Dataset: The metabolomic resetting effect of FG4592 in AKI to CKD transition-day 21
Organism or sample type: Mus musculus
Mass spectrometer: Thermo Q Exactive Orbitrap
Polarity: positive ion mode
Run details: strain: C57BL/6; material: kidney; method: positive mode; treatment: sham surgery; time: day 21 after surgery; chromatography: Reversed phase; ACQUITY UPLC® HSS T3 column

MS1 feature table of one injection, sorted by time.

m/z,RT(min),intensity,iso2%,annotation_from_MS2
144.1,1.49,9.2e7,2,C7H14NO2+
118.1,1.49,3.6e7,25,
187.1,1.49,3.4e7,-,
100.1,1.49,2.7e7,-,
131.1,1.49,5.1e6,20,
176.1,1.49,4.9e6,-,Citrulline; C6H13N3O3 [M+H]+
170.0,1.49,4.2e6,20,
144.1,1.51,2.1e8,1,C7H14NO2+
148.1,1.51,1.9e8,1,
235.2,1.51,1.0e8,-,C10H23N2O4+
119.1,1.51,6.7e7,2,
130.0,1.51,5.8e7,22,
99.0,1.51,3.3e7,-,
193.2,1.51,2.6e7,2,
221.2,1.51,5.9e6,-,
118.1,1.53,1.3e9,1,
144.1,1.53,2.0e8,1,C7H14NO2+
119.1,1.53,7.9e7,2,
100.1,1.53,3.3e7,-,
113.0,1.53,2.5e7,4,
149.0,1.53,1.9e7,-,
145.1,1.53,1.5e7,-,
279.2,1.53,1.4e7,-,
261.2,1.53,8.6e6,-,
258.1,1.53,4.4e6,-,C7H16NO7S+
489.1,1.53,4.3e6,-,Citicoline; C14H26N4O11P2 [M+H]+
235.2,1.55,8.4e7,-,C10H23N2O4+
145.0,1.55,4.2e6,-,C6H9O4+
118.1,1.57,2.4e8,8,
113.0,1.57,2.5e7,1,
279.2,1.57,1.9e7,-,
130.1,1.57,1.2e7,23,
114.1,1.57,6.9e6,-,
146.1,1.60,1.4e7,-,C7H16NO2+
249.2,1.60,1.1e7,1,
138.1,1.60,1.1e7,6,
280.1,1.60,9.3e6,5,C10H18NO8+
179.0,1.60,8.6e6,-,
205.1,1.60,5.2e6,-,
132.1,1.62,3.9e8,-,
